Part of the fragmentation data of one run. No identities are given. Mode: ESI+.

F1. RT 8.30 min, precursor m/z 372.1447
```text
(179.1398,39)
(181.0264,43)
(183.1161,38)
(185.1610,50)
(191.1440,61)
(199.1119,41)
(201.1258,70)
(202.0650,35)
(203.1836,35)
(205.1952,42)
(213.1348,43)
(233.1336,40)
(239.1876,38)
(258.1401,40)
(260.0208,411)
(261.0253,93)
(261.1655,36)
(262.1326,38)
(316.0816,1000)
(317.0843,248)
(318.0790,163)
(319.2361,35)
(329.0691,49)
(341.0660,64)
(342.2364,46)
(347.0739,36)
(370.2493,46)
(372.1458,768)
```

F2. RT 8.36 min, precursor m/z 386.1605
```text
(167.9915,56)
(187.1484,35)
(191.0841,28)
(196.2044,27)
(211.0381,24)
(217.1639,30)
(219.1704,45)
(225.1657,42)
(252.1030,23)
(257.1660,26)
(260.0186,884)
(261.0183,95)
(262.0206,92)
(267.0959,27)
(278.0785,23)
(283.2039,24)
(285.0939,27)
(300.0489,27)
(303.2518,23)
(318.1451,24)
(331.2386,24)
(332.2237,27)
(342.2765,34)
(351.2171,24)
(371.3025,31)
(372.2121,25)
(384.3271,40)
(386.1602,1000)
```

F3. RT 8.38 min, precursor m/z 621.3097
```text
(179.1378,9)
(225.1665,9)
(230.1083,9)
(233.0942,8)
(237.1205,10)
(255.2127,18)
(275.1686,9)
(283.1038,9)
(295.1085,10)
(315.2383,9)
(321.2365,14)
(335.2648,9)
(343.1877,9)
(369.1943,9)
(370.1842,8)
(433.1546,125)
(434.1556,35)
(559.3844,9)
(561.3387,8)
(561.4680,16)
(565.2488,149)
(566.2487,53)
(618.4434,11)
(619.2681,11)
(619.3406,14)
(619.3895,21)
(619.4295,31)
(621.3083,1000)
```

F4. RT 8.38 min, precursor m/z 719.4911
```text
(172.0779,14)
(183.1207,22)
(226.1496,15)
(229.1056,15)
(257.1271,16)
(263.0743,16)
(283.2646,33)
(284.2695,24)
(285.2666,19)
(296.3046,15)
(357.1311,16)
(358.2133,15)
(361.1898,15)
(375.2522,15)
(433.1326,16)
(453.2205,26)
(575.4959,21)
(576.5947,15)
(577.5320,29)
(578.5197,27)
(660.2932,16)
(661.4321,16)
(662.4267,18)
(683.3976,16)
(716.4468,26)
(716.5107,14)
(717.4221,53)
(719.4938,1000)
```

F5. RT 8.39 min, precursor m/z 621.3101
```text
(193.1126,29)
(195.1152,24)
(199.1458,22)
(216.0954,24)
(229.1035,32)
(231.1164,80)
(245.0971,47)
(255.2137,22)
(256.2164,24)
(281.1223,25)
(287.0896,21)
(305.2022,22)
(315.2479,29)
(339.2872,22)
(343.2009,21)
(433.1533,179)
(435.1566,24)
(449.5372,22)
(457.3286,21)
(503.4098,21)
(545.2443,22)
(565.2442,211)
(566.2473,101)
(618.3942,46)
(618.4566,25)
(619.3845,76)
(619.4239,34)
(621.3107,1000)
```

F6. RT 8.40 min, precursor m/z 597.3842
```text
(186.1275,588)
(217.0941,114)
(219.1153,219)
(229.1010,115)
(231.1113,150)
(299.2362,132)
(309.2227,102)
(315.1586,108)
(330.1829,106)
(394.2107,116)
(395.2254,131)
(410.2446,607)
(411.2527,177)
(412.2630,544)
(413.2607,191)
(414.2728,121)
(418.2196,320)
(471.2463,157)
(472.2475,136)
(498.2830,342)
(499.2793,107)
(500.2912,1000)
(501.2934,352)
(515.2987,156)
(534.2518,135)
(594.3417,132)
(595.4016,128)
(597.3866,725)
```

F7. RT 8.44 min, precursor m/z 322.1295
```text
(167.0449,149)
(167.9944,573)
(169.9944,149)
(173.0926,151)
(173.1344,263)
(185.1005,260)
(191.0878,146)
(192.1839,130)
(194.1052,184)
(196.2029,152)
(199.1116,206)
(209.0933,131)
(212.1626,166)
(220.0842,149)
(223.1179,182)
(225.1306,227)
(235.1517,148)
(239.1418,133)
(247.1439,276)
(251.1428,439)
(259.2477,258)
(265.1371,149)
(267.2067,154)
(281.1873,219)
(296.1168,157)
(303.2068,208)
(320.2237,142)
(322.1296,1000)
```

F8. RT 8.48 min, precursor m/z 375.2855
```text
(175.0145,509)
(179.0910,455)
(188.1223,518)
(191.0602,419)
(199.0313,734)
(200.1156,405)
(201.1611,432)
(202.1087,419)
(204.1887,554)
(211.0779,450)
(217.1012,396)
(220.1116,711)
(229.0998,437)
(231.1198,518)
(231.2431,437)
(241.2007,572)
(257.1328,626)
(269.1339,414)
(276.1371,419)
(289.1961,428)
(339.1226,437)
(342.2266,810)
(349.1185,446)
(356.2368,662)
(373.1517,432)
(373.2185,527)
(373.2528,1000)
(373.3609,820)
```

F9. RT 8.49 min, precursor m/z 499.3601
```text
(191.1379,10)
(194.1049,11)
(205.0974,12)
(216.0939,16)
(219.0957,13)
(219.1210,16)
(232.0853,12)
(232.1164,21)
(243.1199,37)
(246.0998,16)
(247.1101,25)
(247.2090,17)
(249.1371,16)
(255.0658,11)
(257.0947,11)
(262.1258,11)
(263.1370,11)
(285.2686,10)
(293.0376,10)
(294.0354,16)
(299.1917,13)
(329.2206,14)
(335.2188,25)
(358.2740,11)
(471.1415,13)
(497.2278,11)
(497.4069,11)
(499.3584,1000)
```

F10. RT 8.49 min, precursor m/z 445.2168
```text
(182.0033,6)
(186.1113,7)
(198.1437,6)
(211.1147,6)
(221.1422,6)
(250.0045,30)
(251.0131,7)
(252.0032,30)
(253.9925,6)
(258.2369,6)
(263.0116,55)
(264.0108,7)
(265.0097,23)
(275.2761,5)
(277.1938,5)
(279.0307,7)
(295.2035,7)
(305.0429,6)
(319.0759,5)
(321.0692,5)
(333.0858,10)
(347.1030,6)
(375.1360,13)
(409.2395,11)
(429.2809,5)
(442.3581,29)
(443.2937,10)
(445.2176,1000)
```

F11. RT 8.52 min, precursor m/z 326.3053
```text
(165.0764,80)
(179.0886,109)
(180.0990,111)
(183.1143,65)
(187.1305,98)
(196.1034,94)
(199.1554,102)
(207.1305,77)
(209.1325,119)
(223.1452,83)
(231.1738,86)
(237.1649,156)
(239.1814,72)
(241.0085,96)
(241.1431,80)
(242.1491,77)
(254.2502,127)
(255.1398,77)
(261.1645,82)
(267.2040,121)
(271.1060,86)
(278.1049,68)
(310.3127,285)
(311.3091,77)
(324.1961,70)
(324.2410,145)
(324.3297,103)
(326.3027,1000)
```

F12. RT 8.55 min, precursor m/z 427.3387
```text
(192.0974,8)
(195.1171,7)
(198.1878,7)
(199.1091,7)
(201.1290,8)
(201.1696,7)
(204.0778,6)
(218.2039,8)
(219.1167,6)
(236.1447,7)
(243.1161,8)
(257.1364,10)
(263.1689,13)
(286.7026,9)
(292.2006,6)
(293.1847,8)
(297.1623,8)
(307.2091,7)
(309.2152,8)
(381.3221,14)
(381.4248,7)
(382.3150,11)
(408.2932,6)
(411.2646,8)
(424.3911,22)
(425.2993,6)
(425.3922,31)
(427.3394,1000)
```

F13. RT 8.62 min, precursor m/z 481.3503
```text
(187.1550,18)
(192.9781,11)
(197.0943,12)
(201.1809,13)
(203.0844,15)
(204.0862,19)
(205.1021,20)
(219.1144,21)
(220.1101,18)
(227.0798,13)
(231.1147,35)
(232.1210,13)
(233.1185,21)
(234.0941,40)
(235.0934,16)
(235.1157,14)
(244.1064,30)
(245.1161,15)
(247.1147,14)
(248.1117,35)
(255.1149,11)
(272.1039,15)
(339.2826,15)
(367.2685,20)
(479.1958,12)
(479.2515,17)
(479.3565,31)
(481.3511,1000)
```

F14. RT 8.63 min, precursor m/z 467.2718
```text
(180.0875,141)
(197.1257,178)
(203.0860,212)
(204.0935,156)
(207.1125,166)
(215.0860,482)
(216.0933,671)
(217.0975,364)
(218.1050,146)
(219.1162,196)
(222.1369,127)
(229.0999,274)
(231.1205,1000)
(232.1183,207)
(233.0960,132)
(233.1371,257)
(235.1475,160)
(245.1370,170)
(256.2102,127)
(306.2123,149)
(337.1631,135)
(362.3381,671)
(380.1172,127)
(384.1340,129)
(405.3011,144)
(464.4321,257)
(465.3255,259)
(465.4230,324)
```

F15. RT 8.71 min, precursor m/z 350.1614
```text
(167.9934,1000)
(181.1037,142)
(182.1647,173)
(185.1291,119)
(187.1128,159)
(194.1095,136)
(197.1004,207)
(201.1340,162)
(213.1294,241)
(215.2200,127)
(218.1081,302)
(227.1047,137)
(232.1218,286)
(242.2463,301)
(247.1490,119)
(251.1960,209)
(256.2124,158)
(268.1648,118)
(277.2128,152)
(278.1657,130)
(292.0063,128)
(307.2119,133)
(331.2216,161)
(333.2536,146)
(334.1336,145)
(335.2205,224)
(337.1747,128)
(347.2312,197)
```

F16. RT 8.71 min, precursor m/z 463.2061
```text
(190.0720,88)
(201.1672,154)
(203.0867,136)
(203.1747,84)
(204.1017,95)
(209.1172,87)
(215.0877,364)
(216.0958,679)
(217.0986,270)
(229.1071,139)
(231.1177,1000)
(232.1205,334)
(233.0980,86)
(237.1625,112)
(250.1433,163)
(254.1074,75)
(263.1566,81)
(265.1333,79)
(267.1651,81)
(319.2485,80)
(332.1281,78)
(347.1463,141)
(348.1833,113)
(385.2817,113)
(460.2438,229)
(460.3874,212)
(461.2263,673)
(461.3827,111)
```

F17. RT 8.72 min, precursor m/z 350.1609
```text
(167.9931,1000)
(168.9971,104)
(169.9917,64)
(181.0990,69)
(183.1154,84)
(188.1534,103)
(193.1045,73)
(196.1221,68)
(210.1351,88)
(215.1827,70)
(219.1160,120)
(221.1192,67)
(235.2493,75)
(237.1368,62)
(239.1166,98)
(239.1518,95)
(261.1530,70)
(265.1649,71)
(268.1685,70)
(268.2626,84)
(278.1984,87)
(291.1797,82)
(302.2092,69)
(304.3688,77)
(335.2217,70)
(348.2388,117)
(348.2680,89)
(350.1621,94)
```

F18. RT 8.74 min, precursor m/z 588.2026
```text
(198.1335,185)
(199.9644,188)
(221.0971,190)
(231.1134,206)
(260.1233,185)
(277.0584,199)
(281.2168,192)
(284.2982,267)
(306.0628,429)
(308.0671,239)
(323.0860,609)
(325.0917,237)
(325.1653,372)
(336.3268,368)
(403.2017,1000)
(404.2071,347)
(421.1729,202)
(466.1269,318)
(471.3350,257)
(531.3615,209)
(543.4281,239)
(568.4464,260)
(570.1882,405)
(571.1921,511)
(585.3076,382)
(585.3972,276)
(586.3358,393)
(586.3812,389)
```

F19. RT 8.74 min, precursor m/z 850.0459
```text
(393.3044,23)
(459.2323,155)
(460.2439,49)
(461.2311,135)
(462.2292,32)
(463.2306,31)
(478.2802,36)
(509.3140,20)
(729.4467,30)
(789.4665,24)
(807.9983,1000)
(809.0034,192)
(810.0076,31)
(847.5012,56)
(847.5455,40)
(848.4817,45)
```

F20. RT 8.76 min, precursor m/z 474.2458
```text
(173.1343,77)
(191.1439,843)
(192.1473,139)
(193.1020,39)
(209.1309,35)
(211.1482,38)
(225.1246,36)
(233.1368,24)
(253.1110,25)
(268.0810,35)
(284.1081,32)
(289.2163,31)
(309.2225,51)
(310.2304,33)
(324.1463,69)
(345.1217,25)
(392.3316,31)
(417.3001,25)
(418.1846,1000)
(419.1898,295)
(420.1845,70)
(421.1732,27)
(444.4411,23)
(471.3047,30)
(471.3412,29)
(472.2572,26)
(472.3929,25)
(474.2446,628)
```

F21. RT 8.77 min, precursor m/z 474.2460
```text
(177.0563,64)
(191.1430,423)
(210.1559,74)
(216.0987,101)
(217.1973,73)
(223.1458,141)
(226.1301,110)
(227.1350,67)
(231.2110,80)
(232.1109,61)
(243.1468,66)
(251.1382,68)
(269.0774,104)
(273.2146,61)
(275.2354,66)
(298.2772,63)
(308.2103,77)
(309.2946,64)
(311.1336,87)
(392.3307,143)
(418.1856,1000)
(419.1852,156)
(420.1775,112)
(443.3039,66)
(471.3596,123)
(471.4624,64)
(472.3894,190)
(474.2482,667)
```

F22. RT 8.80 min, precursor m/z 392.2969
```text
(167.0973,47)
(171.1137,53)
(181.1168,42)
(188.1527,48)
(191.0862,56)
(192.1794,54)
(195.1199,1000)
(196.1221,106)
(197.1223,52)
(207.1206,51)
(209.1391,144)
(211.1149,114)
(227.1410,77)
(230.1579,46)
(234.2246,48)
(250.1701,56)
(263.1807,96)
(264.1917,44)
(271.2397,52)
(275.1835,152)
(276.1913,45)
(293.1912,156)
(294.1935,56)
(312.2390,44)
(341.3171,42)
(373.2825,46)
(390.3080,128)
(392.3004,135)
```

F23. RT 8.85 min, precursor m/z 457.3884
```text
(179.0764,249)
(181.1643,336)
(191.1781,407)
(193.1043,216)
(207.1138,211)
(209.1832,358)
(213.1877,587)
(233.0801,224)
(237.1463,247)
(250.0051,556)
(263.0120,442)
(274.1800,320)
(289.1759,271)
(292.0837,329)
(292.1813,253)
(295.2071,244)
(305.0606,224)
(316.1393,209)
(359.3304,325)
(360.3425,224)
(389.1570,218)
(395.2934,222)
(415.2160,211)
(454.4406,489)
(455.2934,227)
(455.3269,251)
(455.3678,1000)
(455.4359,289)
```

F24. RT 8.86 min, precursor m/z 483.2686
```text
(193.1073,545)
(207.1152,1000)
(209.0194,418)
(212.1155,644)
(216.0908,586)
(219.1191,795)
(227.0842,619)
(231.1281,418)
(233.1162,414)
(234.1327,705)
(239.1404,660)
(243.1121,418)
(246.1618,459)
(247.0754,459)
(248.1115,496)
(297.1698,406)
(309.1631,889)
(312.2959,553)
(327.1500,463)
(339.1913,430)
(345.1571,517)
(349.1498,504)
(359.1593,479)
(368.2066,438)
(407.2476,521)
(423.3160,406)
(480.2273,512)
(481.3745,451)
```

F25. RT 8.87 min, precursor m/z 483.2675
```text
(183.0092,264)
(202.0795,244)
(204.0515,311)
(212.2012,244)
(214.1830,314)
(231.1133,293)
(233.1284,323)
(243.1177,487)
(246.1150,261)
(247.1162,654)
(248.1084,370)
(249.1619,264)
(298.2114,267)
(299.1758,264)
(310.3062,249)
(321.2029,241)
(340.2661,334)
(342.1396,244)
(369.0800,487)
(421.2568,255)
(451.2843,375)
(452.3961,308)
(461.5512,249)
(469.3222,264)
(481.2556,320)
(481.3226,320)
(481.3608,1000)
(483.2739,302)
```

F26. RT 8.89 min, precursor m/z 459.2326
```text
(168.0083,50)
(195.1146,25)
(209.1908,32)
(250.0020,39)
(252.0072,23)
(264.0865,25)
(275.2351,21)
(280.0295,23)
(303.2642,26)
(304.1174,24)
(329.2920,30)
(334.1143,21)
(339.2150,24)
(359.3327,73)
(360.3297,21)
(385.1427,26)
(387.2417,21)
(397.3870,24)
(401.2224,21)
(403.1680,21)
(409.3503,21)
(421.3537,23)
(439.2957,22)
(440.3997,21)
(446.2655,23)
(456.3603,31)
(457.3064,39)
(459.2316,1000)
```

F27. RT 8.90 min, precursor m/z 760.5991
```text
(184.0724,1000)
(185.0805,73)
(221.1340,29)
(231.1112,28)
(233.1343,31)
(236.1537,26)
(245.0986,26)
(310.3104,336)
(311.3114,43)
(362.3410,47)
(385.2320,35)
(395.2766,25)
(399.2679,27)
(447.3228,39)
(449.3024,46)
(451.2974,53)
(452.3103,38)
(453.2915,28)
(454.3391,28)
(481.3705,25)
(498.3802,184)
(499.3846,57)
(577.5298,24)
(703.4285,41)
(757.4600,40)
(758.4902,53)
(758.5656,29)
(760.6097,520)
```

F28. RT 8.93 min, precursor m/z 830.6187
```text
(184.0743,37)
(205.1015,41)
(207.1149,24)
(217.1209,29)
(268.2793,22)
(309.2716,23)
(310.3145,72)
(311.2935,1000)
(312.2974,193)
(313.2935,31)
(355.3253,21)
(361.1745,24)
(362.3383,42)
(385.2303,22)
(399.3438,26)
(449.2847,21)
(467.3584,24)
(469.2957,22)
(491.2318,26)
(498.2951,22)
(505.2610,34)
(521.2383,27)
(573.4941,46)
(827.5031,87)
(827.6116,39)
(827.9633,26)
(828.4933,48)
(828.5662,30)
```

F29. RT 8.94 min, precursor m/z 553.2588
```text
(189.1640,147)
(207.1709,195)
(218.1633,92)
(221.1869,121)
(244.1129,144)
(245.2269,226)
(246.2302,107)
(253.1957,141)
(263.2373,501)
(268.1071,141)
(279.2107,110)
(281.2272,120)
(297.2216,770)
(298.2311,175)
(299.2252,94)
(302.2319,96)
(308.2925,154)
(309.2985,124)
(323.1530,106)
(385.1052,95)
(386.2721,1000)
(387.2765,414)
(424.2657,193)
(537.3539,102)
(550.4551,160)
(550.6313,98)
(551.3461,199)
(551.3758,225)
```

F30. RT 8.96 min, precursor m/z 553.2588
```text
(175.1519,163)
(183.1186,136)
(190.0665,115)
(193.1538,153)
(197.1324,213)
(213.1285,115)
(221.1874,163)
(233.1174,119)
(241.1895,108)
(245.2277,426)
(254.1264,108)
(263.2324,253)
(264.2411,347)
(265.1134,133)
(279.2104,162)
(297.2229,806)
(298.2303,231)
(308.2944,254)
(386.2729,1000)
(387.2784,196)
(439.2208,159)
(489.3640,113)
(549.3736,108)
(550.3111,170)
(550.3726,167)
(550.4545,124)
(551.3129,221)
(551.3515,228)
```

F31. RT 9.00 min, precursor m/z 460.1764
```text
(179.0836,55)
(185.1287,27)
(187.1506,30)
(189.1261,312)
(193.1024,28)
(195.0845,52)
(197.0957,43)
(205.2002,35)
(208.0870,73)
(209.0965,40)
(215.0859,31)
(231.1139,27)
(231.1380,35)
(237.1273,1000)
(238.1346,202)
(251.1391,30)
(294.1812,27)
(294.2055,37)
(348.0522,45)
(356.1109,30)
(396.3186,27)
(398.3337,45)
(404.1141,514)
(405.1157,211)
(406.1156,30)
(458.3651,31)
(458.4746,34)
(460.1750,182)
```

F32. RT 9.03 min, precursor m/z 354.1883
```text
(200.0514,10)
(228.0479,389)
(229.0492,54)
(230.0524,20)
(268.0808,81)
(269.0855,32)
(282.0929,10)
(283.1032,14)
(315.0924,10)
(352.2665,10)
(354.1880,1000)
```

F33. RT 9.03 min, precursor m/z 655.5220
```text
(298.3074,49)
(311.2941,1000)
(312.2957,216)
(313.2969,25)
(321.2517,49)
(322.2489,30)
(339.2641,61)
(340.2497,68)
(354.1914,24)
(355.1921,33)
(357.2780,57)
(358.2834,27)
(359.2822,23)
(362.3409,24)
(375.2873,56)
(620.4845,21)
(637.5086,23)
(638.5038,21)
(653.4150,27)
(655.5234,103)
```

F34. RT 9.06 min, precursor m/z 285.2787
```text
(170.0092,949)
(178.0808,960)
(179.1047,495)
(191.1777,566)
(200.1251,586)
(200.1965,1000)
(203.1796,717)
(211.1503,707)
(214.1337,919)
(227.1795,666)
(243.1753,566)
(246.1927,586)
(259.1498,758)
(273.1170,576)
```

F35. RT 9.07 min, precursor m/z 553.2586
```text
(173.1329,54)
(185.1319,58)
(211.1479,75)
(219.2112,77)
(221.2235,108)
(245.2245,464)
(246.2337,99)
(263.2375,522)
(264.2416,112)
(279.2157,425)
(280.2149,61)
(297.2246,808)
(298.2254,133)
(308.2958,184)
(309.3007,94)
(311.2963,135)
(312.2985,198)
(386.2711,1000)
(387.2753,288)
(388.2679,169)
(416.1648,56)
(448.1435,94)
(458.2148,129)
(459.2193,69)
(504.2033,185)
(505.2064,58)
(551.3051,99)
(551.3553,177)
```

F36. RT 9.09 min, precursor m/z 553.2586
```text
(177.1667,56)
(189.1615,74)
(211.1496,63)
(245.2280,152)
(263.2367,323)
(264.2386,85)
(265.0681,65)
(279.2126,201)
(280.2217,75)
(297.2257,411)
(298.2291,153)
(308.2919,146)
(311.2947,59)
(312.2961,159)
(349.2674,64)
(376.2654,66)
(386.2711,1000)
(387.2746,192)
(388.2676,218)
(418.1721,50)
(448.1388,108)
(504.2082,80)
(505.2032,49)
(550.3522,57)
(550.6336,54)
(551.3524,118)
(551.4063,92)
(551.5012,61)
```

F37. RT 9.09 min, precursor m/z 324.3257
```text
(184.1225,86)
(184.1692,63)
(185.1304,141)
(187.1142,94)
(197.1339,191)
(198.1878,150)
(199.1498,124)
(199.9665,93)
(200.1493,69)
(201.1281,93)
(209.1343,120)
(212.1988,239)
(213.1590,143)
(226.2110,95)
(227.1775,63)
(237.1597,80)
(239.1809,91)
(240.2326,126)
(241.1588,128)
(241.1959,123)
(242.2447,60)
(254.2452,80)
(256.2617,578)
(269.2220,102)
(281.2341,91)
(282.2775,84)
(284.2986,70)
(324.3235,1000)
```

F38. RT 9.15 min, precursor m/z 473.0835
```text
(167.9955,276)
(168.0784,48)
(168.9960,57)
(179.9931,171)
(180.9963,78)
(201.1453,43)
(207.9907,101)
(212.1184,44)
(222.1294,55)
(232.1965,59)
(252.0016,72)
(256.1123,44)
(263.0148,58)
(263.2452,47)
(286.0370,59)
(288.0830,88)
(305.2052,68)
(306.0988,1000)
(306.2151,69)
(306.2759,46)
(307.1022,196)
(308.0974,58)
(322.0815,45)
(341.3575,46)
(359.3405,54)
(393.3123,49)
(470.3815,53)
(471.3421,93)
```

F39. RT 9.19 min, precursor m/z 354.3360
```text
(184.1670,415)
(187.1443,187)
(199.9669,542)
(201.9607,289)
(210.0884,130)
(211.1484,126)
(212.1967,222)
(214.1337,133)
(222.1319,132)
(224.1608,127)
(226.2143,191)
(227.1940,114)
(228.0460,452)
(246.2273,147)
(269.2700,353)
(270.2726,243)
(272.1159,119)
(273.1631,154)
(297.2442,130)
(298.1353,116)
(311.2380,129)
(312.3298,458)
(313.3345,154)
(338.3389,216)
(352.2086,178)
(352.2719,305)
(352.3568,1000)
(354.3395,752)
```

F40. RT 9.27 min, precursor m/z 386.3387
```text
(173.1349,323)
(182.1124,180)
(197.1344,293)
(199.1453,226)
(201.1627,325)
(205.1914,469)
(210.1820,164)
(212.1506,218)
(215.1396,257)
(215.1797,279)
(222.1199,174)
(222.1844,246)
(229.1591,168)
(234.1107,166)
(247.2420,327)
(249.1604,228)
(271.1462,186)
(271.2421,424)
(273.1754,212)
(297.2196,172)
(301.1543,224)
(302.1548,194)
(302.2449,206)
(304.2660,396)
(306.2867,497)
(331.2039,184)
(384.3314,485)
(386.3431,1000)
```

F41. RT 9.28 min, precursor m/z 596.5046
```text
(220.1221,27)
(244.1138,64)
(245.0932,27)
(245.1299,30)
(247.1134,32)
(259.2130,25)
(261.2181,65)
(262.2247,39)
(283.2042,46)
(295.2375,109)
(296.2226,43)
(305.2720,26)
(313.2495,59)
(318.2764,39)
(329.1928,25)
(336.2911,52)
(350.1163,28)
(350.3382,25)
(367.3706,57)
(376.3188,394)
(377.3217,123)
(395.3228,28)
(578.4926,66)
(594.3163,412)
(594.4046,38)
(594.4833,81)
(594.5651,24)
(596.5025,1000)
```

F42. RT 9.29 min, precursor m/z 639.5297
```text
(209.1902,109)
(226.2195,51)
(251.1435,46)
(277.2635,82)
(278.2552,53)
(281.2536,39)
(305.2565,358)
(306.2667,61)
(317.1818,36)
(323.2686,1000)
(324.2546,555)
(325.2578,105)
(326.2582,39)
(341.2789,659)
(342.2796,109)
(351.3039,51)
(352.2810,111)
(359.2931,57)
(360.2903,65)
(365.3577,44)
(369.3123,117)
(370.3066,51)
(381.2758,59)
(423.2867,52)
(441.2986,45)
(477.3188,136)
(637.4208,53)
(639.5308,269)
```

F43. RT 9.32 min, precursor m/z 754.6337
```text
(184.0731,37)
(282.2798,21)
(364.3572,1000)
(365.3601,265)
(366.3632,37)
(388.3565,49)
(393.2993,118)
```

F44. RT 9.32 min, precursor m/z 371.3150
```text
(167.9853,30)
(196.1127,42)
(199.1494,46)
(199.9691,50)
(201.9602,89)
(210.0781,29)
(216.1398,35)
(217.1877,29)
(227.1800,39)
(229.0579,47)
(230.0403,36)
(231.1680,43)
(232.1154,49)
(233.0847,37)
(235.1470,50)
(241.1930,36)
(243.0775,33)
(258.1893,44)
(289.0537,50)
(289.1870,38)
(303.2227,33)
(312.3253,1000)
(313.2219,51)
(313.3284,150)
(327.2332,45)
(369.2121,151)
(369.2969,48)
(369.3328,59)
```

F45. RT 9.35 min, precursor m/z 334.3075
```text
(169.9865,472)
(171.1766,522)
(183.1142,404)
(185.1093,652)
(185.1373,453)
(195.1120,721)
(203.1643,428)
(207.0744,484)
(211.1473,435)
(213.1654,348)
(227.1670,609)
(237.1666,416)
(238.0984,354)
(238.1707,354)
(241.1936,404)
(248.8389,491)
(250.1241,553)
(253.1914,317)
(256.2632,1000)
(267.2191,844)
(270.2041,410)
(273.2545,509)
(276.2278,311)
(290.1773,838)
(293.1149,546)
(295.2438,428)
(304.1967,422)
(332.2050,801)
```

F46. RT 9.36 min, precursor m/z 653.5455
```text
(223.2065,131)
(237.2195,143)
(312.3258,607)
(313.3314,313)
(319.2716,305)
(324.2660,76)
(333.2893,284)
(337.2846,634)
(338.2719,484)
(338.3402,317)
(339.2710,90)
(339.3441,241)
(341.2819,67)
(351.2998,1000)
(352.2849,941)
(353.2908,150)
(355.2964,539)
(356.2986,164)
(369.3111,711)
(370.3134,242)
(373.3034,140)
(387.3171,86)
(650.4682,59)
(650.5504,99)
(651.4388,60)
(651.4819,71)
(651.5524,54)
(653.5466,673)
```

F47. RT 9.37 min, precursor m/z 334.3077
```text
(167.9913,1000)
(169.0163,525)
(171.1164,532)
(179.0835,302)
(196.1229,568)
(197.1264,187)
(199.1465,1000)
(207.2107,532)
(212.1443,266)
(212.2012,489)
(223.1525,1000)
(232.1500,878)
(236.1136,597)
(240.2257,755)
(245.0962,518)
(245.1916,331)
(256.2629,662)
(259.2048,432)
(267.2019,237)
(275.1696,518)
(277.1160,964)
(279.2026,583)
(293.2217,532)
(306.2321,331)
(319.2608,777)
(331.7412,482)
(332.2021,676)
(332.2408,755)
```

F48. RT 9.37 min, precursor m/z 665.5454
```text
(199.9643,152)
(235.2065,59)
(270.2765,95)
(303.2782,46)
(312.3244,1000)
(313.3295,264)
(331.2742,110)
(332.2800,58)
(333.2903,51)
(343.2627,48)
(349.2849,488)
(350.2686,458)
(351.2961,109)
(352.2812,57)
(352.3568,471)
(353.3618,118)
(362.3028,45)
(367.2971,459)
(368.2961,122)
(369.3168,89)
(377.3216,104)
(378.3054,82)
(385.3059,74)
(395.3256,125)
(413.3406,49)
(663.4042,52)
(663.4488,45)
(665.5410,189)
```

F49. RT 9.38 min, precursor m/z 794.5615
```text
(191.1786,500)
(197.0806,79)
(201.0725,58)
(209.1895,708)
(210.1949,68)
(214.0797,39)
(221.0771,39)
(227.2009,262)
(235.1060,38)
(239.0903,96)
(241.2151,1000)
(242.2199,177)
(243.2212,45)
(257.1008,62)
(275.1089,103)
(429.3199,50)
(708.3664,53)
(709.3687,103)
(710.3692,135)
(711.3667,43)
(712.3917,88)
(732.4955,38)
(790.4368,62)
(791.4493,102)
(791.5014,85)
(791.6113,49)
(792.4525,254)
(792.5656,54)
```

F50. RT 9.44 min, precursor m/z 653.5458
```text
(223.2100,65)
(237.2201,149)
(291.2810,76)
(292.2646,60)
(305.2572,183)
(306.2687,68)
(319.2736,315)
(320.2760,78)
(323.2685,617)
(324.2556,219)
(325.2577,63)
(333.2884,348)
(337.2853,625)
(338.2698,433)
(339.2747,112)
(341.2776,411)
(351.3010,1000)
(352.2886,679)
(353.2882,211)
(355.2980,537)
(356.2995,161)
(369.3105,833)
(370.3113,297)
(373.3120,62)
(387.3217,152)
(650.5913,64)
(651.4672,73)
(653.5427,677)
```

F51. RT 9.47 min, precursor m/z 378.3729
```text
(170.1060,40)
(177.1685,37)
(180.0959,39)
(183.1147,87)
(183.1725,39)
(191.1732,67)
(195.1714,42)
(219.2105,81)
(225.1624,48)
(227.1410,42)
(236.1974,45)
(237.1698,44)
(240.1809,70)
(240.2326,36)
(253.2320,65)
(256.2629,41)
(261.2584,64)
(262.2685,55)
(278.1566,50)
(278.2979,50)
(294.2745,56)
(296.2919,216)
(317.1292,37)
(323.3109,55)
(340.3148,40)
(376.2998,103)
(376.3657,47)
(378.3750,1000)
```

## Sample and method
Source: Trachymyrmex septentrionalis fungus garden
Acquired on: maXis
Study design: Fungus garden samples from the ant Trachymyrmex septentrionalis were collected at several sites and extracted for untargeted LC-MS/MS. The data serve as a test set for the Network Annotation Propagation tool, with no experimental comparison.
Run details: method: C18 reversed phase, ESI, maXis Q-TOF; material: fungus garden; extract: dichloromethane/methanol
Data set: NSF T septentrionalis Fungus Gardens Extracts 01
